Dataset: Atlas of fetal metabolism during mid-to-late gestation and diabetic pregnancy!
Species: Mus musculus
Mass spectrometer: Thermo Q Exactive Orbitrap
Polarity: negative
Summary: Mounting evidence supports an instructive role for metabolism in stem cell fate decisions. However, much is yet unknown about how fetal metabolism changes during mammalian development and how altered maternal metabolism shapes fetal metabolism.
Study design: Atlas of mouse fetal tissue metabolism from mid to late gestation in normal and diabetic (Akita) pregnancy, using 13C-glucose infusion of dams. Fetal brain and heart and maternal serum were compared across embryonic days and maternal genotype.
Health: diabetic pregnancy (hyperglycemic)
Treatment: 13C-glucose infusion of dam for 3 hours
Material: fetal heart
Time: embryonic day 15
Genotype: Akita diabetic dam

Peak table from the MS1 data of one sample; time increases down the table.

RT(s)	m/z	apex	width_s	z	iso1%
114	151.0388	1.3e5	33	-	-
114	122.0315	9.6e4	11	-	-
117	145.0858	2.2e5	9	-	-
117	199.0969	2.0e5	15	-	-
117	159.1015	2.0e5	20	-	-
117	185.0267	1.9e5	9	-	-
117	311.0770	1.9e5	23	-	-
117	187.0966	1.9e5	43	-	-
117	169.0860	1.8e5	20	-	-
117	183.1017	1.4e5	14	-	-
117	201.1124	9.5e4	15	-	-
117	243.1230	9.5e4	11	-	-
117	239.0920	8.3e4	12	-	-
117	149.0596	8.2e4	12	-	-
117	238.1080	8.1e4	174	-	-
117	112.9597	7.0e4	39	-	-
117	893.5727	6.2e4	15	-	-
117	133.0048	5.2e4	18	-	-
120	243.1593	2.2e5	9	-	-
120	185.0808	2.2e5	20	-	-
120	184.0968	1.9e5	18	-	-
120	140.0704	1.8e5	36	-	-
120	226.1080	1.8e5	9	-	-
120	113.0595	1.6e5	32	-	-
120	159.0650	1.4e5	31	-	-
120	238.1271	1.3e5	30	-	-
120	158.1174	1.2e5	9	-	-
120	173.0808	1.1e5	18	-	-
120	293.1166	9.7e4	9	-	-
123	182.9702	8.8e4	50	-	-
123	216.1233	8.6e4	46	-	-
123	79.9555	6.2e4	45	-	-
123	144.0442	5.7e4	43	-	-
126	220.0640	1.2e5	31	-	-
126	146.0234	1.2e5	40	-	-
126	182.9376	9.7e4	24	-	-
126	264.0907	8.5e4	50	-	-
126	201.0759	6.7e4	59	-	-
126	137.0231	6.6e4	22	-	-
126	165.0546	6.1e4	34	-	-
129	188.0918	2.0e5	50	-	-
129	214.9873	2.0e5	18	-	-
129	171.0110	1.0e5	22	-	-
129	113.0230	8.2e4	53	-	-
129	216.9843	6.7e4	22	-	-
129	310.1292	5.3e4	40	-	-
129	273.0913	2.9e4	44	-	-
132	206.0214	1.1e5	18	-	-
132	103.0751	1.0e5	22	-	-
132	242.0066	8.2e4	28	-	-
132	665.3004	5.4e4	15	-	-
132	183.0282	3.7e4	25	-	-
132	152.0705	3.3e4	160	-	-
132	152.0341	3.2e4	63	-	-
132	283.3293	3.0e4	22	-	-
135	115.0387	2.2e5	34	-	-
135	171.0553	1.3e5	37	-	-
135	187.1158	6.4e4	53	-	-
135	126.0007	4.2e4	34	-	-
135	206.1389	4.0e4	28	-	-
135	208.0605	3.4e4	41	-	-
135	242.1029	3.0e4	44	-	-
135	184.9892	2.9e4	40	-	-
135	817.5406	2.9e4	28	-	-
138	189.0296	1.1e5	41	-	-
138	182.9912	9.4e4	42	-	-
138	139.0058	8.3e4	66	-	-
138	204.0327	3.4e4	31	-	-
138	127.0389	2.8e4	70	-	-
141	121.0203	2.2e5	47	-	-
141	296.0815	1.2e5	31	-	-
141	237.0910	8.3e4	255	-	-
141	116.9271	5.6e4	160	-	-
141	205.1074	4.4e4	25	-	-
141	145.0395	4.0e4	38	-	-
141	118.0396	3.5e4	15	-	-
141	185.0444	3.3e4	85	-	-
141	171.1128	3.2e4	34	-	-
141	189.0757	2.9e4	60	-	-
141	188.0339	2.8e4	44	-	-
144	93.0332	8.6e4	41	-	-
144	158.0810	8.1e4	53	-	-
144	249.0333	5.1e4	41	-	-
144	234.0434	4.1e4	34	-	-
144	125.0593	2.7e4	31	-	-
144	189.1121	2.5e4	34	-	-
144	125.0233	2.4e4	47	-	-
148	241.0823	1.1e5	34	-	-
148	115.0021	8.5e4	31	-	-
148	277.0593	6.9e4	25	-	-
148	108.0204	5.0e4	31	-	-
148	126.0548	3.6e4	44	-	-
148	182.9965	3.6e4	85	-	-
148	221.0812	3.0e4	28	-	-
148	111.0440	2.7e4	44	-	-
148	137.0263	2.6e4	279	-	-
148	230.9856	2.2e4	273	-	-
151	154.9973	1.6e5	19	-	-
151	173.0345	6.9e4	41	-	-
151	283.3126	4.8e4	9	-	-
151	188.9854	4.7e4	16	-	-
151	281.3157	4.1e4	16	-	-
151	120.0202	3.8e4	28	-	-
151	173.0444	3.7e4	144	-	-
151	301.0746	3.7e4	31	-	-
151	111.0075	3.5e4	22	-	-
151	182.9768	2.9e4	99	-	-
151	283.0825	2.3e4	51	-	-
154	176.0376	1.6e5	44	-	-
154	99.0438	1.5e5	41	-	-
154	121.1343	7.3e4	22	-	-
154	99.0074	5.6e4	35	-	-
154	192.9896	3.3e4	31	-	-
154	426.2851	3.0e4	22	-	-
157	121.0368	2.1e5	35	1	16
157	156.9952	1.4e5	25	-	-
157	183.0652	4.4e4	22	-	-
157	150.0327	1.8e4	35	-	-
160	151.0500	8.8e4	32	-	-
160	170.0812	7.3e4	59	-	-
160	231.1344	6.3e4	56	-	-
163	168.0490	2.0e5	299	-	-
163	242.9823	1.8e5	38	-	-
163	232.1184	8.2e4	48	-	-
163	361.0454	6.6e4	41	-	-
163	131.0335	5.4e4	67	-	-
163	200.0919	3.5e4	47	-	-
163	137.9393	3.3e4	256	-	-
163	186.0760	1.7e4	84	-	-
166	170.9958	2.2e5	166	-	-
166	98.9477	4.6e4	16	-	-
166	112.0389	3.1e4	83	-	-
166	197.0219	2.8e4	19	-	-
166	315.1344	1.8e4	48	-	-
170	166.0758	4.0e4	147	-	-
170	119.0238	3.5e4	35	-	-
170	166.0457	3.2e4	48	-	-
170	633.3165	3.1e4	44	-	-
170	421.1678	2.8e4	135	-	-
170	121.0546	2.5e4	13	-	-
170	124.9901	2.1e4	19	-	-
170	208.9339	1.4e4	22	-	-
173	121.0648	1.7e5	16	-	-
173	138.0548	1.4e5	42	-	-
173	147.0651	4.2e4	32	-	-
173	184.9870	3.6e4	237	-	-
173	113.0342	3.4e4	35	-	-
173	138.9402	2.8e4	97	-	-
173	168.9984	2.6e4	26	-	-
173	166.0649	2.1e4	235	-	-
173	222.0202	1.3e4	32	-	-
176	177.0217	9.8e4	32	-	-
176	199.0601	7.4e4	19	-	-
176	155.0702	7.2e4	19	-	-
176	183.0287	7.1e4	48	-	-
176	151.0058	6.1e4	26	-	-
176	119.0703	5.8e4	26	-	-
176	153.9804	5.3e4	39	-	-
176	154.0624	4.5e4	16	-	-
176	355.0972	4.2e4	138	-	-
176	192.0324	4.2e4	35	-	-
176	243.1344	3.5e4	125	-	-
176	222.0433	3.3e4	38	-	-
176	178.0256	3.1e4	41	-	-
176	211.0367	2.7e4	29	-	-
176	162.0298	2.3e4	55	-	-
176	266.0103	2.3e4	154	-	-
176	185.0269	2.2e4	55	-	-
176	129.9991	1.9e4	80	-	-
176	193.1071	1.7e4	87	-	-
176	267.1456	1.4e4	32	-	-
179	250.0362	1.6e5	186	-	-
179	137.0343	9.0e4	45	-	-
179	122.9662	8.8e4	151	-	-
179	377.1416	7.7e4	147	-	-
179	136.0140	6.1e4	29	-	-
179	290.0288	5.4e4	123	-	-
179	188.9384	5.2e4	132	-	-
179	272.0184	4.2e4	119	-	-
179	215.0464	4.1e4	148	-	-
179	182.9800	3.1e4	29	-	-
179	255.0878	3.1e4	32	-	-
179	210.0435	2.6e4	32	-	-
179	392.0311	1.9e4	81	-	-
179	114.9351	1.8e4	174	-	-
179	236.1730	1.7e4	84	-	-
179	145.0243	1.7e4	23	-	-
182	206.0459	2.0e5	183	-	-
182	227.0666	8.9e4	29	-	-
182	168.0654	4.6e4	68	-	-
182	187.1077	4.2e4	67	-	-
182	201.0870	4.2e4	48	-	-
182	312.0107	3.6e4	80	-	-
182	156.9420	3.1e4	123	-	-
182	166.9562	3.1e4	135	-	-
182	197.9569	2.7e4	155	-	-
182	204.9124	2.6e4	123	-	-
182	138.9862	2.6e4	93	-	-
182	213.0113	2.5e4	39	-	-
182	263.0435	2.4e4	19	-	-
182	228.9312	2.3e4	97	-	-
182	206.9490	2.1e4	71	-	-
182	161.0809	2.1e4	42	-	-
182	182.9498	1.9e4	77	-	-
182	316.0442	1.5e4	54	-	-
182	169.0242	1.4e4	16	-	-
186	217.0030	2.3e5	45	-	-
186	182.9918	8.9e4	29	-	-
186	172.0968	8.5e4	54	-	-
186	184.9669	6.8e4	45	-	-
186	290.0627	3.4e4	26	-	-
186	135.9861	2.3e4	29	-	-
186	320.8950	2.1e4	80	-	-
186	281.0887	1.8e4	26	-	-
186	160.9483	1.5e4	80	-	-
186	186.9645	1.1e4	65	-	-
189	136.9980	1.4e5	23	-	-
189	219.0000	7.3e4	45	-	-
189	182.9741	3.5e4	84	-	-
189	410.0413	2.2e4	84	-	-
189	151.0154	2.0e4	42	-	-
189	149.0457	2.0e4	29	-	-
189	261.0547	1.4e4	39	-	-
189	223.0277	1.3e4	45	-	-
189	214.0705	1.2e4	45	-	-
192	138.0184	1.5e5	39	-	-
192	217.1186	6.5e4	51	-	-
192	184.9515	3.0e4	48	-	-
192	119.9749	2.6e4	13	-	-
192	220.0278	2.3e4	39	-	-
192	277.1838	1.6e4	74	-	-
192	164.9540	1.5e4	68	-	-
192	171.0190	1.2e4	58	-	-
195	204.0657	1.5e5	35	1	10
195	198.9534	8.8e4	167	-	-
195	136.9901	5.5e4	39	-	-
195	258.1456	1.7e4	45	-	-
195	310.1155	1.1e4	26	-	-
198	182.9296	4.2e4	16	-	-
198	446.1772	4.0e4	26	-	-
198	322.1072	2.2e4	19	-	-
198	275.9348	2.0e4	68	-	-
198	160.0239	1.5e4	78	-	-
198	218.0063	1.4e4	29	-	-
198	224.0670	1.1e4	23	-	-
202	207.0653	4.3e4	26	-	-
202	140.9768	4.0e4	100	-	-
202	182.0451	3.9e4	39	-	-
202	252.0871	3.1e4	45	-	-
202	151.0113	3.0e4	23	-	-
202	154.0133	2.9e4	32	-	-
202	257.0773	2.0e4	42	-	-
202	288.0710	1.9e4	35	-	-
205	182.9372	9.4e4	26	-	-
205	485.1992	3.2e4	29	-	-
205	223.0753	2.6e4	32	-	-
205	325.1069	2.1e4	42	-	-
205	239.0160	1.9e4	29	-	-
205	188.0342	1.3e4	32	-	-
205	103.0271	1.3e4	29	-	-
205	259.9205	1.2e4	48	-	-
205	307.1659	1.1e4	26	-	-
205	126.0547	1.1e4	39	-	-
208	212.0015	1.2e5	19	-	-
208	266.0892	7.8e4	42	-	-
208	139.0136	3.2e4	39	-	-
208	163.0703	3.2e4	42	-	-
208	218.0703	3.0e4	32	-	-
208	114.0547	2.7e4	81	-	-
208	86.0234	1.7e4	87	-	-
208	407.1462	1.5e4	26	-	-
208	346.0489	1.5e4	19	-	-
208	422.0359	1.4e4	26	-	-
208	278.0408	1.3e4	22	-	-
211	462.1908	1.1e5	74	-	-
211	200.0014	9.0e4	29	-	-
211	90.0175	7.0e4	32	-	-
211	132.0112	6.1e4	36	-	-
211	163.0170	5.6e4	35	-	-
211	218.1137	5.4e4	45	-	-
211	218.1372	5.4e4	48	-	-
211	218.1116	4.3e4	48	-	-
211	220.9355	4.0e4	119	-	-
211	256.0934	2.7e4	39	-	-
211	436.1137	2.7e4	32	-	-
211	111.0075	2.6e4	42	-	-
211	244.1295	2.1e4	61	-	-
211	257.9243	2.1e4	142	-	-
211	198.0763	1.9e4	51	-	-
211	225.0871	1.6e4	58	-	-
211	280.9027	1.3e4	26	-	-
211	85.0030	1.2e4	32	-	-
215	392.0681	1.7e5	45	1	15
215	281.0986	1.3e5	51	1	9
215	429.1902	1.1e5	48	1	21
215	322.0765	9.1e4	48	-	-
215	262.0669	5.9e4	45	-	-
215	254.0797	3.0e4	42	-	-
215	259.0139	2.9e4	52	-	-
215	459.1951	2.8e4	39	-	-
215	445.1991	1.9e4	36	-	-
215	219.1004	1.8e4	39	-	-
215	121.0393	1.7e4	32	-	-
215	195.0324	1.4e4	19	-	-
215	171.1210	1.2e4	42	-	-
215	274.0606	1.1e4	19	-	-
218	182.9879	9.0e4	13	-	-
218	182.9546	8.3e4	116	-	-
218	400.0536	8.2e4	45	1	19
218	218.0917	5.0e4	48	-	-
218	215.0666	4.2e4	48	-	-
218	451.1725	4.0e4	48	-	-
218	146.0809	3.7e4	48	-	-
218	456.2344	3.2e4	45	-	-
218	256.0588	2.7e4	48	-	-
218	321.0801	2.5e4	45	-	-
218	218.0886	1.9e4	36	-	-
218	244.0992	1.4e4	16	-	-
218	184.8934	1.2e4	29	-	-
218	72.9684	1.2e4	58	-	-
218	221.1815	1.2e4	42	-	-
218	358.8800	1.2e4	32	-	-
221	73.0281	1.7e5	38	-	-
221	182.9564	7.9e4	84	-	-
221	88.0391	5.3e4	55	-	-
221	298.9131	4.9e4	113	-	-
221	218.0939	3.9e4	45	-	-
221	221.0294	3.8e4	35	-	-
221	188.0555	2.9e4	90	-	-
221	184.9518	2.9e4	110	-	-
221	399.0573	2.3e4	45	-	-
221	185.0113	2.3e4	29	-	-
221	470.0079	2.2e4	129	-	-
221	309.1121	2.2e4	55	-	-
221	297.9167	1.3e4	39	-	-
221	194.0485	1.3e4	26	-	-
221	344.1111	1.2e4	16	-	-
221	154.0246	1.1e4	13	-	-
221	165.0294	1.0e4	29	-	-
224	463.1940	2.5e4	87	-	-
224	236.0556	2.4e4	32	-	-
224	243.0803	1.9e4	39	-	-
224	173.0919	1.9e4	19	-	-
224	165.0548	1.9e4	32	-	-
224	166.0474	1.7e4	35	-	-
224	169.0861	1.3e4	42	-	-
227	117.0180	1.4e5	49	-	-
227	189.0031	9.6e4	32	-	-
227	164.0012	6.0e4	29	-	-
227	124.9996	5.3e4	39	-	-
227	330.0860	4.8e4	19	-	-
227	144.0289	4.7e4	45	-	-
227	193.0812	3.1e4	45	-	-
227	180.0405	3.1e4	48	-	-
227	182.9463	2.7e4	26	-	-
227	409.1823	2.1e4	20	-	-
227	253.1299	1.8e4	35	-	-
227	234.0976	1.7e4	32	-	-
227	213.1238	1.7e4	42	-	-
227	408.1140	1.7e4	16	-	-
227	193.0499	1.6e4	32	-	-
227	165.9967	1.5e4	29	-	-
227	491.9900	1.4e4	58	-	-
231	142.0497	1.7e5	48	1	9
231	112.0503	1.3e5	32	-	-
231	385.1281	9.1e4	23	-	-
231	180.0327	6.0e4	62	-	-
231	339.9824	4.8e4	29	-	-
231	251.0781	3.5e4	42	-	-
231	161.0079	3.4e4	26	-	-
231	122.0233	2.8e4	103	-	-
231	435.1975	1.2e4	23	-	-
231	94.9823	1.1e4	22	-	-
234	182.9348	8.4e4	16	-	-
234	276.9312	5.8e4	158	-	-
234	181.0260	5.4e4	55	-	-
234	187.9990	3.8e4	39	-	-
234	164.0569	3.0e4	42	-	-
234	175.0602	2.9e4	84	-	-
234	377.1053	2.8e4	32	-	-
234	177.0757	2.5e4	74	-	-
234	100.0027	2.4e4	32	-	-
234	77.0132	2.0e4	84	-	-
234	174.0549	1.6e4	13	-	-
234	269.0792	1.1e4	26	-	-
237	131.0531	2.7e4	42	-	-
237	72.9918	2.0e4	36	-	-
237	288.1197	1.9e4	26	-	-
237	332.1442	1.6e4	29	-	-
237	262.1444	1.2e4	42	-	-
241	216.0869	1.3e5	49	-	-
241	129.0180	8.2e4	45	-	-
241	298.1056	3.4e4	45	-	-
241	166.0460	2.9e4	51	-	-
241	235.0715	2.8e4	23	-	-
241	355.0447	2.6e4	19	-	-
241	199.0378	2.6e4	26	-	-
241	164.0475	2.5e4	26	-	-
241	110.0346	2.4e4	36	-	-
241	379.1715	2.1e4	65	-	-
